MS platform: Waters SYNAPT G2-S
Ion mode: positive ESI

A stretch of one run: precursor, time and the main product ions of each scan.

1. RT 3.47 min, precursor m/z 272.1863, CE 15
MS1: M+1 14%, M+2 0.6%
144.101:100, 111.083:99, 170.064:96, 208.166:79, 189.975:77, 192.173:76, 221.156:76, 173.996:73, 175.956:73, 112.074:71, 144.107:68, 145.103:68, 191.941:64, 265.073:60, 267.863:60, 103.053:59, 190.015:55, 190.998:53, 120.081:49, 214.049:49, 220.076:47, 183.081:44, 169.050:43, 128.062:38, 152.048:37, 108.043:37, 178.999:37, 197.052:36

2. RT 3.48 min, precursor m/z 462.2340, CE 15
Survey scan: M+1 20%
462.230:100, 144.094:21, 199.154:20, 347.677:16, 286.073:16, 170.063:15, 225.081:14, 276.875:14, 287.177:13, 231.141:13, 287.059:13, 149.062:12, 107.944:11, 121.032:11, 287.689:11, 263.827:10, 289.087:10, 289.139:10, 348.084:10, 116.058:10, 217.020:10, 247.096:9, 298.117:9, 330.145:9, 367.111:9, 254.102:9, 290.154:9, 297.182:9

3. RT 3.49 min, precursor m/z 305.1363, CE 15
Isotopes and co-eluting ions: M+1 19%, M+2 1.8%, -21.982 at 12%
209.872:100, 191.106:100, 180.103:99, 117.069:97, 121.086:94, 115.055:93, 146.095:89, 113.960:83, 225.046:75, 119.037:67, 267.072:63, 137.064:60, 170.057:60, 258.043:59, 121.033:56, 121.100:56, 124.071:56, 163.116:55, 197.998:55, 217.049:53, 170.063:52, 127.956:52, 180.098:52, 108.083:51, 277.156:51, 145.000:50, 179.974:49, 242.120:49

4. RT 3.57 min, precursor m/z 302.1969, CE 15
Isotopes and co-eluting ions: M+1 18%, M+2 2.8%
302.194:100, 129.080:49, 133.069:39, 227.887:38, 101.026:29, 244.091:29, 157.069:27, 211.082:27, 124.010:26, 189.062:26, 215.061:26, 190.055:26, 243.111:25, 266.130:25, 185.098:24, 176.986:24, 148.019:23, 218.004:23, 263.992:23, 147.081:22, 184.069:22, 144.102:21, 209.877:21, 132.101:21, 180.082:21, 249.115:21, 121.995:20, 110.069:20

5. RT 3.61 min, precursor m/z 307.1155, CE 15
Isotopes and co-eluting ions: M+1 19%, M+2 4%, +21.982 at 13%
209.874:100, 227.884:49, 130.066:31, 163.007:19, 250.897:15, 201.092:15, 263.909:15, 254.106:14, 198.055:14, 105.073:13, 189.024:13, 167.070:12, 135.083:12, 250.906:12, 207.880:12, 227.892:11, 110.070:11, 193.162:11, 239.058:11, 243.058:11, 162.980:10, 195.082:10, 209.017:10, 253.089:10, 210.872:10, 169.066:10, 214.074:10, 251.894:10

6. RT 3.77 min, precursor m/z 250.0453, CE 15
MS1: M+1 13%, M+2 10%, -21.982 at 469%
165.972:100, 149.907:89, 137.979:66, 119.966:60, 147.962:55, 167.918:36, 105.074:34, 190.935:29, 166.078:26, 174.951:26, 166.971:26, 165.072:25, 165.967:24, 120.971:24, 138.092:21, 173.134:19, 161.096:18, 229.144:17, 165.013:17, 211.995:17, 230.005:15, 166.977:14, 117.970:14, 150.916:14, 136.063:14, 111.009:14, 155.030:14, 224.157:14

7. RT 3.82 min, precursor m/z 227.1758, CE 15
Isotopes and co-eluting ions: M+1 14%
134.001:100, 211.055:88, 137.976:85, 188.122:81, 152.062:75, 115.054:64, 173.966:58, 105.069:50, 117.072:47, 172.121:46, 141.069:44, 131.002:41, 171.013:41, 174.003:41, 196.977:41, 199.121:36, 144.070:34, 210.022:34, 142.179:32, 147.984:32, 158.048:32, 185.979:32, 194.994:32, 153.066:31, 161.051:31, 172.004:31, 213.073:31, 151.004:27

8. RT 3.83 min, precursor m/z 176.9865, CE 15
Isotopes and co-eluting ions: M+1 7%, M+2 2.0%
121.090:100, 131.046:70, 138.963:50, 136.019:34, 115.056:30, 137.979:30, 120.080:27, 138.969:23, 139.040:22, 118.920:21, 105.072:19, 117.058:19, 119.062:19, 124.053:19, 162.100:19, 121.029:18, 132.043:18

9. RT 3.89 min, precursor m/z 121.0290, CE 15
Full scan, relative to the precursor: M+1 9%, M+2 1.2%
118.065:100

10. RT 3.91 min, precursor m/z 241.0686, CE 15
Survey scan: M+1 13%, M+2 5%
119.087:100, 145.103:93, 212.072:85, 225.140:72, 157.991:68, 171.115:68, 177.065:57, 117.000:56, 198.067:56, 137.059:47, 161.010:45, 103.058:44, 165.069:43, 178.076:43, 201.071:43, 147.965:41, 156.041:41, 142.075:40, 198.128:40, 133.013:38, 154.075:38, 141.068:37, 225.117:35, 150.974:34, 152.064:32, 124.084:32, 172.090:29, 133.099:29

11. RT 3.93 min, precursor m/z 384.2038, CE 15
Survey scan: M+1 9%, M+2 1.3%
384.204:100, 152.070:25, 207.100:25, 348.114:18, 114.981:17, 326.235:16, 211.132:15, 205.030:14, 189.091:13, 236.196:12, 129.068:11, 332.382:11, 119.052:11, 199.200:11, 319.227:11, 325.209:11, 379.228:11, 240.079:11, 184.892:10, 254.013:10, 301.295:10, 151.040:10, 211.027:10, 250.931:10, 297.714:10, 347.099:10, 119.086:10, 227.138:10

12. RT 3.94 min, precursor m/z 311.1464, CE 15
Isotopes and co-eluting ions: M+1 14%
209.871:100, 173.164:77, 254.051:62, 311.149:50, 114.055:43, 268.290:43, 103.055:41, 134.099:40, 255.105:40, 192.871:38, 227.069:37, 119.049:36, 305.873:36, 302.933:35, 138.088:31, 231.860:31, 255.882:31, 140.106:30, 131.052:29, 247.070:29, 210.082:27, 150.985:27, 111.096:26, 117.067:26, 153.073:25, 177.025:25, 301.111:25, 173.098:25

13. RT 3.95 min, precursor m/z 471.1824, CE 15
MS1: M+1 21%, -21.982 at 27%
277.142:100, 297.165:95, 295.152:60, 295.190:22, 296.156:16, 297.173:15, 232.077:12, 471.178:11, 416.123:9, 273.059:9, 294.021:8, 297.140:7, 211.152:7, 298.170:7, 310.110:7, 181.102:7, 217.034:7, 235.032:7, 155.016:7, 123.057:6, 235.961:6, 297.133:6, 259.134:6, 315.120:6, 372.900:6, 199.023:6, 296.118:6, 453.171:6

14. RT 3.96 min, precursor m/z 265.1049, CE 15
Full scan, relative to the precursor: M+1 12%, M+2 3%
209.050:100, 159.041:97, 103.057:86, 139.000:82, 160.090:82, 165.022:82, 166.934:82, 161.977:66, 167.089:62, 265.102:60, 191.108:59, 121.029:58, 132.905:57, 164.044:55, 133.008:53, 153.025:53, 191.038:52, 106.052:51, 195.044:50, 204.066:47, 148.965:46, 184.004:46, 210.051:46, 111.043:43, 149.135:43, 166.974:42, 208.102:42, 156.076:41

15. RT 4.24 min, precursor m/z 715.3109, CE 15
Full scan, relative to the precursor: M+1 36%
539.263:100, 269.106:76, 265.122:50, 445.138:45, 251.096:38, 427.128:37, 153.059:22, 540.268:19, 169.055:19, 477.266:18, 207.106:17, 235.102:14, 697.283:13, 428.130:12, 339.112:10, 521.253:10, 266.126:8, 446.140:8, 367.105:8, 171.071:8, 252.099:8, 478.266:7, 698.281:6, 270.107:6, 522.262:5, 541.260:5, 225.117:4, 270.112:4

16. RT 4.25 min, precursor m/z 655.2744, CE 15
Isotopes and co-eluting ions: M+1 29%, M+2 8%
265.123:100, 655.281:44, 293.148:26, 248.096:22, 327.168:11, 309.113:10, 206.084:9, 207.090:8, 315.126:8, 294.150:6, 266.107:6, 435.252:6, 291.092:6, 470.111:6, 385.184:5, 222.091:4, 429.167:4, 191.072:4, 286.097:4, 545.238:4, 369.099:4

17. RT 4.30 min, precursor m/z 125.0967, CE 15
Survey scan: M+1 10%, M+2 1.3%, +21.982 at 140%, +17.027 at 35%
100.078:100

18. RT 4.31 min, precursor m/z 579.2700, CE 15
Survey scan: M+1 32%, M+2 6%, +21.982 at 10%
405.123:100, 265.074:82, 375.068:82, 183.078:77, 390.994:75, 516.973:73, 282.974:71, 277.032:70, 452.184:70, 111.051:68, 323.126:68, 329.104:68, 390.161:64, 368.151:62, 296.064:61, 185.029:59, 499.491:59, 341.085:57, 404.148:57, 448.312:57, 187.075:55, 365.155:55, 558.190:55, 186.098:55, 228.151:55, 274.154:54, 394.039:54, 458.023:54

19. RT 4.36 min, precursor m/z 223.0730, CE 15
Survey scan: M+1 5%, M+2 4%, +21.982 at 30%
112.991:100, 131.085:71, 126.969:67, 145.031:60, 152.065:60, 167.915:58, 183.030:58, 122.992:55, 179.072:54, 210.016:49, 146.062:45, 130.073:44, 171.069:42, 187.062:42, 135.119:42, 191.072:33, 136.995:32, 151.921:32, 128.067:32, 180.994:31, 109.101:30, 119.018:29, 151.119:27, 209.070:27, 134.972:25, 143.087:25, 177.090:25, 178.078:25

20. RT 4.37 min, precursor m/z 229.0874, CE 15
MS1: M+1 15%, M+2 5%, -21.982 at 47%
117.068:100, 127.057:91, 150.915:89, 213.074:87, 145.068:85, 145.087:78, 154.075:74, 172.062:74, 105.068:72, 119.086:71, 215.140:70, 116.055:67, 142.079:67, 165.109:65, 128.049:63, 144.031:63, 155.087:63, 160.049:63, 183.081:63, 132.059:57, 149.927:57, 109.101:51, 148.993:50, 168.097:50, 167.978:48, 213.130:48, 124.084:43, 128.059:43

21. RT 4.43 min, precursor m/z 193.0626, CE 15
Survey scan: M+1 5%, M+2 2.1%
123.010:100, 124.009:95, 152.062:86, 141.072:73, 155.089:66, 115.057:64, 145.103:61, 135.046:59, 136.994:59, 178.076:59, 180.985:57, 128.976:55, 107.082:54, 149.108:50, 113.940:45, 151.079:45, 165.062:45, 171.014:43, 123.079:36, 138.973:32, 107.086:23

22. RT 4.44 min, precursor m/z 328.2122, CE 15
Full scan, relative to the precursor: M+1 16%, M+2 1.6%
209.873:100, 105.070:16, 170.155:16, 192.878:15, 107.085:14, 227.885:13, 131.018:11, 145.103:10, 288.055:10, 225.938:10, 108.864:9, 210.873:9, 171.118:8, 258.054:8, 172.123:7, 289.835:7, 141.072:7, 217.847:7, 110.098:7, 155.126:7, 145.066:6, 228.880:6, 133.063:6, 111.009:6, 156.089:6, 193.872:6, 151.079:6, 231.138:6

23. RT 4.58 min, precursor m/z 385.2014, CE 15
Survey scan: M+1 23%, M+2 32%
385.202:100, 381.247:34, 327.163:31, 296.191:28, 351.008:25, 107.087:24, 257.090:21, 159.066:20, 340.805:18, 220.207:18, 374.082:18, 327.172:18, 133.100:17, 225.120:17, 163.086:16, 278.962:16, 243.072:15, 309.053:15, 135.119:15, 237.080:15, 232.982:14, 330.070:14, 138.094:14, 283.107:14, 347.095:14, 175.076:13, 267.149:13, 134.049:13

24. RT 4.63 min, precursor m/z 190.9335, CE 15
135.081:100, 143.088:100, 169.059:92, 135.085:83, 105.960:79, 132.904:76, 144.080:63, 189.073:63, 119.088:59, 132.087:59, 171.050:44, 129.069:37, 133.101:35, 178.076:35, 135.116:33, 103.055:30, 118.042:28, 130.079:28, 161.113:28, 134.103:26

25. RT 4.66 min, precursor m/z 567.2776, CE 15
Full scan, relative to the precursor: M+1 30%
391.246:100, 393.225:21, 567.274:19, 567.284:16, 335.984:16, 221.032:16, 446.187:14, 479.664:12, 392.248:12, 461.004:11, 393.131:10, 438.747:10, 181.842:10, 356.133:9, 373.238:9, 349.247:9, 434.212:8, 445.221:8, 220.996:8, 349.990:8, 467.122:8, 111.119:8, 211.151:8, 221.082:7, 295.124:7, 297.090:7, 334.068:7, 370.259:7

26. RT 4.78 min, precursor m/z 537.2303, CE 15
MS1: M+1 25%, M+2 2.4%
361.197:100, 343.187:36, 275.044:17, 344.189:16, 401.083:15, 302.081:13, 360.153:10, 363.214:9, 383.018:9, 452.358:9, 263.127:9, 377.065:9, 405.958:8, 408.116:7, 170.026:7, 438.848:7, 179.090:6, 332.021:6, 377.085:6, 249.109:6, 291.169:6, 297.061:6, 497.065:6, 299.099:5, 363.203:5, 270.012:5, 302.163:5, 316.039:5

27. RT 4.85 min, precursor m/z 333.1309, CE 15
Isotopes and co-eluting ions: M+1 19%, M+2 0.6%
199.114:100, 214.914:82, 171.117:75, 301.101:74, 144.083:70, 325.656:70, 126.059:58, 208.833:58, 333.127:56, 132.905:54, 133.907:54, 194.107:53, 207.114:49, 228.955:49, 133.985:46, 229.089:46, 197.047:44, 210.875:44, 254.892:44, 108.079:42, 233.082:42, 159.047:40, 164.144:40, 206.973:40, 293.025:40, 304.978:40, 198.027:39, 212.017:39

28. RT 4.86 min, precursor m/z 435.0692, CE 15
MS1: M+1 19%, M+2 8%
353.098:100, 324.054:41, 343.080:38, 334.817:37, 265.046:36, 217.034:35, 163.148:33, 398.016:33, 325.063:33, 208.959:32, 311.041:31, 323.085:29, 123.083:28, 339.116:27, 355.120:27, 357.002:27, 435.076:27, 133.098:23, 285.093:23, 390.100:23, 175.012:22, 257.175:22, 183.004:21, 133.104:20, 196.992:20, 329.847:20, 126.969:20, 201.161:20

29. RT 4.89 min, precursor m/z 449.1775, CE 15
449.178:100, 274.144:39, 189.054:26, 276.160:7, 115.055:6, 275.153:4, 171.045:4, 275.146:4, 152.108:3, 190.058:3, 123.044:3, 161.060:2, 133.065:2, 105.072:2, 147.047:2, 287.118:2

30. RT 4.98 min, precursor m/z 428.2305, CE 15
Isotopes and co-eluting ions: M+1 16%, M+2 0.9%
253.142:100, 255.077:23, 227.080:23, 428.232:18, 281.093:14, 254.143:13, 255.083:11, 226.072:11, 148.011:10, 183.047:10, 216.060:10, 221.051:10, 329.943:10, 238.048:10, 149.135:9, 157.071:9, 168.923:9, 129.075:9, 255.148:8, 162.030:7, 211.058:7, 274.893:7, 179.019:7, 264.805:7, 391.702:7, 244.048:6, 151.057:6, 182.060:6
